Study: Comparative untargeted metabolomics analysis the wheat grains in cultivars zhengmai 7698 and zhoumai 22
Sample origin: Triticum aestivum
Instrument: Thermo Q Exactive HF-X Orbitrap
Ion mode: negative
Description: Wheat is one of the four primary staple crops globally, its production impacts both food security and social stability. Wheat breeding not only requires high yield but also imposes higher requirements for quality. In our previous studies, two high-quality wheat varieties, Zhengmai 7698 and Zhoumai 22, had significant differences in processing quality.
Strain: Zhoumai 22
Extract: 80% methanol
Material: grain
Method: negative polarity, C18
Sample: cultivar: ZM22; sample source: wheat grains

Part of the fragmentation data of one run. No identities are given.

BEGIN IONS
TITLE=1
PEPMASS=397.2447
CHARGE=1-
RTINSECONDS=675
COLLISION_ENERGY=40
90.9325 8
112.9851 2
146.9241 7
192.9291 9
260.9193 2
281.2519 3
283.2640 16
300.9918 18
321.2338 2
323.2499 3
339.2397 11
341.2546 36
355.2374 3
356.9937 2
365.7822 2
369.2500 46
383.2727 2
397.2445 100
END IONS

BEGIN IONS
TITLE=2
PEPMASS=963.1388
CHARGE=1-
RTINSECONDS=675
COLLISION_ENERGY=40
78.0377 16
82.0223 20
140.9806 18
218.1979 18
300.9951 100
436.0904 17
445.5302 19
632.4906 18
710.9958 35
741.6395 17
END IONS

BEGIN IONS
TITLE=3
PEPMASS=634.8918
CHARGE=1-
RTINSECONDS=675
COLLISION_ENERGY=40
82.8938 16
125.9704 17
300.9653 55
301.0099 100
414.4947 17
464.4465 19
532.6232 18
614.1241 16
END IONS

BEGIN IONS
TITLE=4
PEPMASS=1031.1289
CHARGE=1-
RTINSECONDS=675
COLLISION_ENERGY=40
177.8438 13
206.7829 12
252.2620 12
300.9922 100
485.4944 13
710.1977 24
END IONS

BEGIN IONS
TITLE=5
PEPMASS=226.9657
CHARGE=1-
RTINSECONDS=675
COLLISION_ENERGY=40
70.9978 4
86.9926 7
102.9876 11
114.9877 17
130.9827 77
158.9778 100
END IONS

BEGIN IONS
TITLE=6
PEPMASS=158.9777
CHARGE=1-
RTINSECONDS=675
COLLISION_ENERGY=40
70.9977 6
86.9926 12
102.9876 31
114.9876 9
130.9827 100
158.9776 8
END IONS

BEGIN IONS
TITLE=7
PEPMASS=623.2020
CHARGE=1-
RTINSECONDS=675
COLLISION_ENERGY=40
79.0891 8
87.9632 9
112.9844 100
180.9739 16
204.1107 7
248.9618 20
283.2678 26
300.9819 42
309.1602 8
351.2508 47
481.9808 9
END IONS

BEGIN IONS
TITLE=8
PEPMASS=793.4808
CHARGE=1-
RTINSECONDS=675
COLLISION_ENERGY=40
64.9764 33
112.9857 48
161.1099 30
176.2114 39
247.9684 39
257.0150 33
283.2673 74
300.9900 95
301.7908 34
351.2577 100
507.3188 36
END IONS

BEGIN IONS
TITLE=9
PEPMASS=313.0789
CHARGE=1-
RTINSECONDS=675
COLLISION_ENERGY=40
51.9920 4
74.9901 16
91.0209 100
93.0008 7
115.9204 4
184.1636 4
217.0065 4
217.2698 4
264.9899 7
300.9762 20
301.0180 6
END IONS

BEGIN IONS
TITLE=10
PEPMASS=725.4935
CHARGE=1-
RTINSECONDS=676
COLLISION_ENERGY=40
112.9854 67
216.8042 25
257.9937 22
283.2680 86
300.9721 100
301.0149 56
351.2572 81
710.4471 43
END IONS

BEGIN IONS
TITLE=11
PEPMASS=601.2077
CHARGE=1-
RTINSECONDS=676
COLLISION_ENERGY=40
130.9835 27
158.9784 39
300.9843 100
397.2488 34
465.2373 22
END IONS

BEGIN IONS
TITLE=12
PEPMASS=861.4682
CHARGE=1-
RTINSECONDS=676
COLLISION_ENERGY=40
80.9688 6
213.9921 17
214.0173 100
283.2657 8
300.9764 26
345.1014 7
528.4899 7
594.4907 7
640.0051 7
END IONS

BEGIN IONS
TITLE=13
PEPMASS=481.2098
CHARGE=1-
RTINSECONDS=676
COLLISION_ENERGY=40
67.8826 6
77.0543 5
78.9585 10
118.9662 9
146.9606 33
160.9774 10
172.9780 6
174.9556 32
286.8239 6
301.0006 51
338.0839 6
382.3077 5
383.2187 8
413.2228 100
433.8201 6
END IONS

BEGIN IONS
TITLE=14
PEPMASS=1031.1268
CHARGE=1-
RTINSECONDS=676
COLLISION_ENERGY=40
71.3679 7
92.2602 6
115.5164 8
136.3510 8
183.4915 7
213.6077 100
213.6336 39
269.5442 8
289.7418 7
300.9968 38
END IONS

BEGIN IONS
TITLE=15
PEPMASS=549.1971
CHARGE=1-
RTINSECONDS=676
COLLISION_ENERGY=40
141.1122 7
146.9622 33
174.9557 53
181.8288 7
300.9754 28
301.0175 10
346.9794 7
413.2232 100
481.2137 9
END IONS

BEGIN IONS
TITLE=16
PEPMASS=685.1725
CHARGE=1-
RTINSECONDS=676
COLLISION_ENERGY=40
53.0737 46
120.1208 40
121.1179 40
221.7490 100
300.9518 41
300.9703 46
301.0219 95
338.3534 62
352.3427 52
572.3943 43
590.9580 56
END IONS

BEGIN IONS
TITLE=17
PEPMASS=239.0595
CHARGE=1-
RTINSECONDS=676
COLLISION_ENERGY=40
74.9896 4
91.0208 8
102.9557 37
216.9384 6
223.0046 4
223.0281 100
END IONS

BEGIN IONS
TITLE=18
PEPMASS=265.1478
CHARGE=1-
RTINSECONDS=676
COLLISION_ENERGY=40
96.9590 67
112.9860 8
178.9931 3
208.1016 2
214.1290 33
216.9921 8
224.9994 2
228.2619 2
244.9876 8
265.1481 100
END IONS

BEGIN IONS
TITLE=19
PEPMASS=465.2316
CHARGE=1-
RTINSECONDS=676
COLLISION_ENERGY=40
52.9850 6
90.9332 12
114.9886 10
130.9837 23
134.1133 6
146.9237 11
158.9779 40
283.2684 14
300.9949 51
306.7119 7
341.2601 22
369.2482 46
397.2452 100
412.1923 6
END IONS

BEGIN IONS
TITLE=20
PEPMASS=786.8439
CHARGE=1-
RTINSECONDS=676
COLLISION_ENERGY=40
103.8966 16
147.1155 15
300.9830 100
348.9043 17
407.1421 17
711.6346 22
750.8148 21
END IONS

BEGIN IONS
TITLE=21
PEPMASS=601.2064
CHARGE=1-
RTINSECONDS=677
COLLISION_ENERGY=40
98.8668 30
130.9833 38
158.9789 75
300.9666 56
301.0078 100
397.2477 63
END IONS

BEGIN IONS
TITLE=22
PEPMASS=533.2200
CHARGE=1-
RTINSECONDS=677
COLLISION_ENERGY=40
57.9878 9
61.0721 14
130.9844 39
158.9778 61
300.9624 22
301.0050 51
321.9604 11
341.2610 14
369.2574 32
397.2437 100
END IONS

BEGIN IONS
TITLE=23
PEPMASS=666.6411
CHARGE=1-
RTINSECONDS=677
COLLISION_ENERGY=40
96.0281 15
159.1470 14
267.2354 22
295.0598 17
301.0053 51
371.3643 15
461.8159 16
466.6918 17
666.6422 100
END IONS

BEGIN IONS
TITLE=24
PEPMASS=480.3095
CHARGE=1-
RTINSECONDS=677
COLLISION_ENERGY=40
78.9578 94
147.0541 12
152.9959 18
171.0070 26
213.9637 15
214.0064 88
214.0424 29
221.7453 32
255.2322 57
300.9922 43
408.3581 13
480.3148 100
END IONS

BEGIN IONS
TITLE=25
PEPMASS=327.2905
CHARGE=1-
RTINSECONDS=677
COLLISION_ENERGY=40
65.9133 1
102.9415 2
102.9487 5
130.9685 2
146.9389 4
163.8522 1
190.9294 3
220.1375 8
266.9906 3
279.2732 2
281.2854 43
301.0045 2
327.2908 100
END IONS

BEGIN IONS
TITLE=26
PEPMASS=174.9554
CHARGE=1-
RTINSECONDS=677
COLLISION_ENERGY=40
118.9652 29
146.9603 100
160.9762 7
174.9555 16
END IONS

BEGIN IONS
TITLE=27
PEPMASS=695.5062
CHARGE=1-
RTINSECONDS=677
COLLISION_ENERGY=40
78.9580 56
115.9205 22
118.0772 9
130.9440 14
152.9384 9
152.9943 54
274.3019 11
279.2328 100
300.9949 27
415.2323 36
433.2392 13
453.1461 10
END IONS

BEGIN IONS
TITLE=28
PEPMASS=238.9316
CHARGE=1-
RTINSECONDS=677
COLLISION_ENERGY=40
74.9896 6
91.0211 8
102.9557 40
149.0086 4
223.0282 100
END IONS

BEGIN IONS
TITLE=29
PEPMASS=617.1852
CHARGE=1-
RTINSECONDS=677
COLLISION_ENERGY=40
89.9857 6
146.9610 14
174.9571 13
214.0054 18
214.0308 100
234.2876 7
239.2660 8
300.9970 33
413.2234 12
612.6842 7
END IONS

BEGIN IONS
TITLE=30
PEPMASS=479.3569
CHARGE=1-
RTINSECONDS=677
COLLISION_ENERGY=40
95.9532 4
127.1565 4
151.0000 4
206.8995 8
260.7717 4
274.8887 8
300.9669 6
301.0083 17
323.1750 4
331.1049 4
337.1881 6
342.8785 5
351.2050 8
479.3570 100
END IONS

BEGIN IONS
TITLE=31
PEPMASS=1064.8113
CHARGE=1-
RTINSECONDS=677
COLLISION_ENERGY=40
205.0697 37
221.7565 56
300.9607 83
301.0203 100
406.1938 32
1002.6628 35
END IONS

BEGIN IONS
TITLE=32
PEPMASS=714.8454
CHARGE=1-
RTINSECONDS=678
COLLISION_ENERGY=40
78.9585 23
118.9757 14
152.9966 27
255.2374 51
300.9982 100
358.7828 14
709.7895 24
END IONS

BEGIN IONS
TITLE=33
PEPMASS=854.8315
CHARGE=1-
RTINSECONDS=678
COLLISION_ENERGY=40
157.8639 41
159.2085 47
266.1300 41
300.9675 80
301.0063 100
386.0265 40
END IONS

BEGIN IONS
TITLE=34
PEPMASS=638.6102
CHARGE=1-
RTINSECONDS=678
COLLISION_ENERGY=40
156.8329 8
168.0252 7
214.7592 100
261.1594 9
267.2363 15
285.2800 8
300.9684 13
301.0074 14
324.1544 8
364.4440 8
380.3600 9
382.3737 12
394.3715 10
451.7267 8
572.7562 11
638.6134 59
END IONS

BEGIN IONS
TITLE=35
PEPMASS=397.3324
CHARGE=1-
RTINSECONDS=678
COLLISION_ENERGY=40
72.9926 19
75.0082 4
90.9323 22
96.9600 5
102.9335 4
109.1232 4
112.9857 5
146.9241 17
192.9283 23
214.7643 19
214.8022 5
221.7529 9
283.2647 37
300.9986 12
339.2409 25
341.2542 73
369.2499 100
376.9917 5
END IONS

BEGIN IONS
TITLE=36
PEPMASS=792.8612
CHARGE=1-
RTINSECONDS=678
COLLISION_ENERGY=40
112.9853 26
281.1839 23
281.8546 22
300.9657 41
301.0074 100
356.8759 22
524.8076 22
543.1271 22
710.1161 45
710.2282 24
END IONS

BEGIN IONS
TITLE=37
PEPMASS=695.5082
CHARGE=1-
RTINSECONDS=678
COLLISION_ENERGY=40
56.0653 6
78.9579 50
96.9693 8
115.9211 20
130.9444 13
152.9951 33
279.2329 100
300.9873 53
415.2250 33
433.2383 14
END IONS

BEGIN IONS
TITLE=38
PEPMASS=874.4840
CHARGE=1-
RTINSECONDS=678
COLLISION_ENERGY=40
152.9963 48
300.8165 46
301.0052 100
395.7440 46
415.0125 47
END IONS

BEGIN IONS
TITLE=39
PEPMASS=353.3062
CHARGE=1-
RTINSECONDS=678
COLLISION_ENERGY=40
96.9599 5
104.9593 2
110.9127 2
120.9535 3
120.9620 5
130.9844 2
148.9587 13
174.9571 2
185.1058 2
216.9426 9
283.2666 2
284.9318 2
285.2719 10
300.9958 11
307.3006 32
309.2812 8
332.9963 2
353.3065 100
END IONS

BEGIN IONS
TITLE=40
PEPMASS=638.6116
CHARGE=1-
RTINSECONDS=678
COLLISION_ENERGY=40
59.9872 12
176.8566 13
214.9118 77
214.9384 79
267.2367 17
300.9957 43
380.3580 14
382.3740 19
394.3726 15
638.6116 100
END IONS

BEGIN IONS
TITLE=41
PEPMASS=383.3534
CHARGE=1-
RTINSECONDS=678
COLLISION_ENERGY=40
99.9247 25
110.9746 61
115.9193 18
116.9275 60
150.9543 5
178.9495 14
178.9652 28
300.9664 6
301.0090 15
302.9902 4
332.7074 4
337.3502 17
341.2550 5
361.6585 4
369.2560 12
383.3540 100
END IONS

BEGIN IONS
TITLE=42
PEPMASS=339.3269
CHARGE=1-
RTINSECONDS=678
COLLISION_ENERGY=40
134.9768 3
183.0137 9
202.9661 3
278.9894 5
300.9654 10
301.0096 18
339.3270 100
END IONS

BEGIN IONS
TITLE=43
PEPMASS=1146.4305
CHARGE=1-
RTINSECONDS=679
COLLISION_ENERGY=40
205.1106 22
221.7434 51
221.7654 26
300.9765 100
301.0393 34
402.8971 21
592.2999 21
END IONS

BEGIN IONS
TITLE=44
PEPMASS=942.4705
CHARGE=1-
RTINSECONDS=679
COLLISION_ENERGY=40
85.0536 12
92.0418 14
136.8826 14
234.9193 14
279.2343 13
300.9916 100
343.6991 12
709.6700 29
738.5192 25
END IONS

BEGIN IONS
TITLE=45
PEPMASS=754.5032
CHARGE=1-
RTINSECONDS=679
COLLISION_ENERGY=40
61.9259 8
71.0059 10
191.0660 12
279.2382 13
282.7503 10
295.2314 16
300.9842 100
301.0252 14
310.1263 11
658.3716 11
711.7479 28
END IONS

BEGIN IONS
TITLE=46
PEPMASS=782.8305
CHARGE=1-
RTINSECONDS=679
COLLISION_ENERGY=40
90.1004 9
99.0970 11
214.7579 100
214.7840 35
269.8382 10
300.9963 40
303.2817 13
581.2382 13
612.0201 10
743.6417 11
END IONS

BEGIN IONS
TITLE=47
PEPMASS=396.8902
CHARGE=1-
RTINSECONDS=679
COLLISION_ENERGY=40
72.9924 19
79.9582 6
90.9323 27
112.0834 5
115.9202 6
118.0909 6
146.9241 26
192.9286 35
214.1009 100
260.9204 7
271.0901 6
283.2677 20
300.9883 27
301.0228 6
339.2432 13
341.2553 38
369.2496 51
END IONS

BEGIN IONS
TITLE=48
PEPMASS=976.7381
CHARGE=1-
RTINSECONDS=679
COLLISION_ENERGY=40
78.9578 19
152.9964 7
219.8315 12
255.2330 48
279.2328 100
301.0069 3
976.7396 61
END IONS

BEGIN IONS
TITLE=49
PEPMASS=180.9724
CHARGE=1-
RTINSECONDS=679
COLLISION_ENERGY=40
112.9845 100
149.0090 4
END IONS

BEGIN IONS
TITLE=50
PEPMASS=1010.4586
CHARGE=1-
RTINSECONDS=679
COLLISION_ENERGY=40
235.7683 12
279.2353 16
300.9874 100
557.6686 12
671.8344 14
710.2966 25
738.5222 17
END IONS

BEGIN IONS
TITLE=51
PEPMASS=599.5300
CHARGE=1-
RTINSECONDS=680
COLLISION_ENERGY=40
57.0694 19
71.1050 20
127.0932 21
300.9736 100
301.0159 50
555.7532 22
END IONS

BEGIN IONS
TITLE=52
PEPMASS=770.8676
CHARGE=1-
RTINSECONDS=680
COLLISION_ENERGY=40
78.9586 22
279.2028 26
279.2319 100
280.2404 49
281.2521 29
300.9678 52
301.0104 86
497.4283 18
710.3310 40
END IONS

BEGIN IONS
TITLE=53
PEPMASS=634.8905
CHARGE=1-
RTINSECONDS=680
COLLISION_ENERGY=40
65.0162 9
158.9800 14
258.0731 11
288.7202 9
300.9890 100
END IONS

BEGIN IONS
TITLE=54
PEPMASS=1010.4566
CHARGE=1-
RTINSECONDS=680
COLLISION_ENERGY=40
83.9634 12
174.9597 12
279.2364 27
300.9770 100
452.3832 14
465.8492 12
711.2150 29
738.5200 20
END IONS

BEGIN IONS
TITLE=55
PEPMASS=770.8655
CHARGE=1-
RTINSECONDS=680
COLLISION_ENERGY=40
68.0213 20
68.9405 21
257.9041 25
279.2366 100
279.3087 26
281.2516 42
300.9689 69
301.0124 76
426.3617 24
450.4622 25
514.8483 28
710.6874 41
END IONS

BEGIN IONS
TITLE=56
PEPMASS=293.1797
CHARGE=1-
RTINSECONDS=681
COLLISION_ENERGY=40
89.0232 45
96.9589 65
110.9755 8
112.9850 5
129.0041 6
156.9993 9
157.0124 32
158.9787 5
216.0759 7
216.1015 26
224.9588 6
233.2685 4
252.9897 6
272.9973 4
289.9314 4
293.1826 100
END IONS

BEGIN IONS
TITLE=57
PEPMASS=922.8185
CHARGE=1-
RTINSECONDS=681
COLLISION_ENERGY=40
100.8685 32
301.0110 100
304.8913 30
644.5685 29
END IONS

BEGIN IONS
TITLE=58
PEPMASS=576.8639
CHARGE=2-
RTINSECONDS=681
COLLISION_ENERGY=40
103.4618 3
105.0348 4
127.8623 3
133.0288 18
146.9602 39
152.9971 3
160.0170 3
174.9554 100
177.0195 7
236.9492 17
245.7350 3
300.9851 22
304.9138 86
372.9089 17
389.5934 4
440.8969 8
562.4061 24
903.7856 4
END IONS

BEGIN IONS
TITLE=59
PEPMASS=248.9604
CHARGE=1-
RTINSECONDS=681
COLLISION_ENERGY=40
112.9845 100
180.9723 4
213.7935 7
END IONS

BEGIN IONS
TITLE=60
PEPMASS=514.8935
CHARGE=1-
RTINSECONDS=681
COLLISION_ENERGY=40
118.9660 3
146.9603 42
174.9554 100
242.9435 46
310.9308 17
END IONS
